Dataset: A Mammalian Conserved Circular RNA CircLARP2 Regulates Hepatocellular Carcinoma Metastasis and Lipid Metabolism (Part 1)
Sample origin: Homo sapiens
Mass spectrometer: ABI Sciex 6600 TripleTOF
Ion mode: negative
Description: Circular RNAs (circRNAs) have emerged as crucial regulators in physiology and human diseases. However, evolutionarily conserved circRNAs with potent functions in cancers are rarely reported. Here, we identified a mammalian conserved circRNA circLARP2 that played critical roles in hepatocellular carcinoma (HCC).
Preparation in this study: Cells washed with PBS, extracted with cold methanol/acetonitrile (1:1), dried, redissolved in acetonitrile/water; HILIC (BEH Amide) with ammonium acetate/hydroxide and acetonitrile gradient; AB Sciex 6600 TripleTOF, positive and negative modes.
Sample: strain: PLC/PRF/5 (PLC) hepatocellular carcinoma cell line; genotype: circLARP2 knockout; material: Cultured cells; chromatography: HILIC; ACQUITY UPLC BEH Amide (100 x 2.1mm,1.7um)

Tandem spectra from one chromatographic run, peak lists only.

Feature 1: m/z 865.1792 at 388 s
391.098 (100) | 408.159 (78) | 451.087 (24) | 214.050 (20) | 392.091 (8) |
613.072 (8) | 628.117 (8) | 649.059 (8) | 710.110 (8) | 710.132 (8) |
154.060 (4) | 452.087 (4) | 526.947 (4) | 587.988 (4) | 645.170 (4) |
672.962 (4) | 682.921 (4) | 688.083 (4) | 688.105 (4) | 805.117 (4)

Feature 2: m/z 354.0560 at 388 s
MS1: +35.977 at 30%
117.019 (100) | 214.048 (37) | 73.028 (16) | 78.961 (11) | 140.009 (11) |
152.997 (11)

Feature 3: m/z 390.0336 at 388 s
214.044 (100) | 154.067 (73) | 140.013 (54) | 152.997 (43) | 78.957 (32) |
117.018 (21) | 316.116 (21)

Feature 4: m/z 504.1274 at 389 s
214.048 (100) | 140.016 (7)

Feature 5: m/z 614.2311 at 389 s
614.225 (100) | 214.050 (13) | 119.033 (3) | 215.047 (3) | 231.080 (3) |
349.147 (3) | 349.221 (3) | 352.020 (3) | 377.055 (3) | 451.064 (3) |
473.048 (3) | 505.097 (3)

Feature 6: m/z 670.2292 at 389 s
433.201 (100) | 656.052 (40) | 415.178 (30) | 214.046 (20) | 295.141 (20) |
656.030 (20) | 328.033 (10) | 391.099 (10) | 413.891 (10) | 415.161 (10) |
612.322 (10) | 634.055 (10) | 634.083 (10) | 656.361 (10)

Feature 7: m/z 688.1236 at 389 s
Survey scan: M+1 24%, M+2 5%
214.050 (100) | 451.088 (77) | 337.037 (5) | 433.198 (4)

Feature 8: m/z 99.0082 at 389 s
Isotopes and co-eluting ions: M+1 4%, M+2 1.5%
59.017 (100) | 82.953 (50)

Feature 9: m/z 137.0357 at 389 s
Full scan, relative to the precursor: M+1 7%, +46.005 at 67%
76.969 (100)

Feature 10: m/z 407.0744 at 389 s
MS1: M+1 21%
214.048 (100) | 154.064 (74) | 140.013 (42) | 78.958 (20) | 152.998 (6) |
187.068 (6) | 93.047 (4) | 110.076 (4) | 137.044 (4) | 143.043 (4) |
157.064 (4) | 171.006 (4) | 272.953 (4) | 378.145 (4)

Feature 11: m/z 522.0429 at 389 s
409.114 (100) | 408.012 (80) | 346.064 (60) | 78.957 (40) | 100.037 (40) |
119.036 (40) | 134.047 (40) | 157.061 (40) | 158.071 (40) | 174.980 (40) |
187.074 (40) | 211.009 (40) | 328.033 (40) | 328.054 (40) | 346.045 (40) |
409.137 (40) | 409.165 (40) | 89.025 (20) | 113.017 (20) | 144.047 (20) |
154.057 (20) | 158.924 (20) | 188.071 (20) | 210.988 (20) | 214.044 (20) |
258.052 (20) | 272.955 (20) | 319.086 (20) | 346.077 (20) | 349.084 (20) |
407.992 (20) | 408.162 (20) | 424.061 (20) | 426.022 (20) | 442.067 (20)

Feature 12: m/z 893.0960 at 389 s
893.091 (100) | 656.059 (51) | 656.095 (10) | 337.040 (7) | 657.042 (7) |
666.084 (7) | 833.074 (7) | 154.050 (3) | 319.023 (3) | 634.048 (3) |
666.030 (3) | 666.055 (3) | 738.158 (3) | 890.255 (3)

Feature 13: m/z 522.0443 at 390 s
154.060 (100) | 134.049 (23) | 78.957 (16) | 346.056 (16) | 96.969 (13) |
211.006 (13) | 174.978 (9) | 328.041 (9) | 136.044 (6) | 137.039 (6) |
155.068 (6) | 174.987 (6) | 192.989 (6) | 214.046 (6) | 310.032 (6) |
329.047 (6) | 408.014 (6) | 442.066 (6) | 442.081 (6) | 101.018 (3) |
155.051 (3) | 179.053 (3) | 180.063 (3) | 193.003 (3) | 212.100 (3) |
272.957 (3) | 312.069 (3) | 424.061 (3)

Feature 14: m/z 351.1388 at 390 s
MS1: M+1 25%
154.064 (100) | 137.041 (36) | 131.085 (24) | 195.052 (24) | 93.042 (12) |
188.935 (12)

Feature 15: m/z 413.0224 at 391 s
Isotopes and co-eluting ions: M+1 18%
134.047 (100) | 154.055 (15) | 214.052 (15) | 59.013 (8) | 61.988 (8) |
113.019 (8) | 131.035 (8) | 152.995 (8) | 176.048 (8) | 228.141 (8) |
272.087 (8) | 281.108 (8) | 328.031 (8)

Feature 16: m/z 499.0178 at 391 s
154.060 (100) | 134.050 (60) | 469.204 (60) | 111.020 (40) | 154.067 (40) |
96.968 (20) | 155.049 (20) | 155.065 (20) | 157.062 (20) | 210.996 (20) |
241.134 (20) | 286.988 (20) | 324.971 (20) | 394.158 (20) | 439.194 (20)

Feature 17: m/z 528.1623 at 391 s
134.044 (100) | 528.164 (80) | 328.043 (60) | 154.058 (20) | 348.087 (20) |
438.122 (20)

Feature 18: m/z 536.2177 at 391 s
154.058 (100) | 351.132 (26) | 492.154 (26) | 492.179 (26) | 193.024 (13) |
195.048 (13) | 214.044 (13) | 282.100 (13) | 311.107 (13) | 329.159 (13) |
359.147 (13) | 469.125 (13) | 528.138 (13) | 528.161 (13) | 529.175 (13)

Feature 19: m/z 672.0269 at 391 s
672.026 (100) | 134.044 (12) | 305.033 (12) | 346.056 (12) | 522.033 (12) |
111.020 (8) | 422.930 (8) | 522.069 (8) | 536.974 (8) | 552.116 (8) |
629.019 (8) | 305.006 (4) | 328.025 (4) | 346.040 (4) | 375.082 (4) |
408.009 (4) | 536.951 (4) | 542.040 (4) | 542.076 (4)

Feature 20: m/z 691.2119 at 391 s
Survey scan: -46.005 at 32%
672.004 (100) | 111.021 (50) | 134.039 (50) | 179.048 (50) | 214.046 (50) |
305.013 (50) | 310.914 (50) | 328.033 (50) | 346.074 (50) | 349.092 (50) |
359.158 (50) | 367.089 (50) | 409.116 (50) | 422.933 (50) | 513.022 (50) |
571.163 (50) | 631.057 (50) | 631.167 (50)

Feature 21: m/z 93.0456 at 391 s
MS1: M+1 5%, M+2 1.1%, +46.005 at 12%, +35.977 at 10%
93.048 (100)

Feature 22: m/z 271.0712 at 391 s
78.957 (100) | 82.973 (25) | 152.991 (25) | 176.989 (25)

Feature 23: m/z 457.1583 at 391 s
118.054 (100) | 154.057 (100) | 190.072 (100) | 212.050 (100) | 295.107 (100) |
176.039 (50) | 214.048 (50) | 367.121 (50) | 375.065 (50)

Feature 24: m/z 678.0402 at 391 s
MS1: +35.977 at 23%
635.024 (100) | 678.042 (100) | 613.048 (75) | 220.892 (50) | 346.063 (50) |
477.968 (50) | 477.983 (50) | 478.005 (50) | 520.993 (50) | 542.982 (50) |
613.013 (50) | 613.075 (50) | 328.040 (25) | 400.235 (25) | 422.159 (25) |
499.955 (25) | 499.971 (25) | 542.055 (25) | 542.946 (25) | 558.231 (25)

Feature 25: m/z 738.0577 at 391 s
656.051 (100) | 678.013 (35) | 678.039 (29) | 635.031 (17) | 657.059 (17) |
635.002 (12) | 154.060 (6) | 542.969 (6) | 678.229 (6) | 678.273 (6) |
679.005 (6) | 679.023 (6) | 738.050 (6)

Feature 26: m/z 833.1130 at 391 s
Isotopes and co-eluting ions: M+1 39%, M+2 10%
656.054 (100) | 678.031 (64) | 656.011 (48) | 657.070 (32) | 679.016 (32) |
328.053 (16) | 657.044 (16) | 773.126 (16)

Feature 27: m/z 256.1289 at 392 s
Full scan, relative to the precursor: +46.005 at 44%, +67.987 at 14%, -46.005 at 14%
154.057 (100) | 93.046 (75) | 137.036 (75) | 82.029 (50) | 161.049 (50) |
212.140 (50) | 61.987 (25) | 78.959 (25) | 108.054 (25) | 109.039 (25) |
110.077 (25) | 145.094 (25) | 156.109 (25)

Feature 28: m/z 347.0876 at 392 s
154.064 (100) | 137.036 (12) | 93.044 (5) | 136.051 (3) | 176.043 (3)

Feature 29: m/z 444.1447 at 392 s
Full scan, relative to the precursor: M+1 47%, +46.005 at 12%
61.988 (100) | 87.010 (100) | 103.009 (50) | 154.058 (50) | 193.026 (50) |
329.169 (50) | 113.026 (25) | 129.016 (25) | 131.033 (25) | 176.037 (25) |
243.145 (25) | 359.160 (25) | 400.165 (25) | 400.249 (25)

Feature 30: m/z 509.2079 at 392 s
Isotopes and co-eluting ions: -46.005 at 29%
154.060 (100) | 155.066 (100) | 244.088 (100) | 288.124 (100) | 479.197 (100) |
509.207 (100) | 104.034 (50) | 179.055 (50) | 201.083 (50) | 214.071 (50) |
258.105 (50) | 332.092 (50) | 333.053 (50) | 359.158 (50)

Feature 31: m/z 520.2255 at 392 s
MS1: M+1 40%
400.193 (100) | 520.221 (99) | 300.115 (22) | 370.159 (17) | 317.158 (13) |
502.198 (13) | 503.203 (13) | 134.047 (9) | 154.062 (9) | 203.097 (9) |
211.127 (9) | 253.089 (9) | 283.104 (9) | 300.132 (9) | 383.155 (9) |
430.208 (9) | 100.032 (4) | 101.026 (4) | 104.030 (4) | 168.081 (4) |
209.086 (4) | 283.090 (4) | 288.117 (4) | 313.140 (4) | 317.133 (4) |
343.077 (4) | 401.191 (4) | 413.170 (4) | 473.166 (4) | 485.180 (4) |
502.223 (4) | 518.578 (4)

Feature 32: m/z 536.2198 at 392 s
154.060 (100) | 400.190 (16) | 351.142 (12) | 359.168 (12) | 520.211 (12) |
370.191 (8) | 400.165 (8) | 59.014 (4) | 93.044 (4) | 155.052 (4) |
173.102 (4) | 193.036 (4) | 194.041 (4) | 203.105 (4) | 225.078 (4) |
261.103 (4) | 311.099 (4) | 329.154 (4) | 370.159 (4) | 492.157 (4) |
503.184 (4)

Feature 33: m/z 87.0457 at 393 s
41.004 (100)

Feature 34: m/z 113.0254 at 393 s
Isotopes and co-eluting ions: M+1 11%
41.005 (100)

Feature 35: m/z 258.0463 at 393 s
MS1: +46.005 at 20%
154.058 (100) | 176.041 (67) | 61.988 (33) | 73.037 (33) | 80.034 (33) |
81.044 (33) | 118.048 (33) | 176.050 (33) | 196.013 (33)

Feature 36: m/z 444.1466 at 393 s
61.991 (100) | 154.065 (80) | 87.012 (40) | 359.169 (40) | 111.023 (20) |
155.058 (20) | 155.070 (20) | 264.056 (20) | 267.074 (20) | 329.138 (20) |
329.167 (20)

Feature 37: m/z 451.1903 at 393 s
154.065 (100) | 244.132 (80) | 214.046 (60) | 331.117 (40) | 59.012 (20) |
140.014 (20) | 145.089 (20) | 154.051 (20) | 176.035 (20) | 200.138 (20) |
274.122 (20) | 274.138 (20) | 331.086 (20) | 359.169 (20) | 451.186 (20)

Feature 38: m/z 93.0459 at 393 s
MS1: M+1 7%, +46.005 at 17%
93.040 (100)

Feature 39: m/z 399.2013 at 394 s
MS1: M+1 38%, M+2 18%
195.046 (100) | 195.088 (100) | 59.014 (67) | 114.053 (67) | 136.052 (67) |
153.075 (67) | 154.062 (67) | 176.043 (67) | 207.089 (67) | 284.129 (67) |
399.201 (67) | 112.035 (33) | 154.067 (33) | 212.100 (33) | 225.087 (33) |
241.173 (33) | 242.117 (33) | 283.170 (33) | 284.145 (33) | 325.184 (33)

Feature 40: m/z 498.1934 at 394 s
154.064 (100) | 343.126 (11) | 179.055 (7) | 155.061 (4) | 155.068 (4) |
321.135 (4) | 469.211 (4)
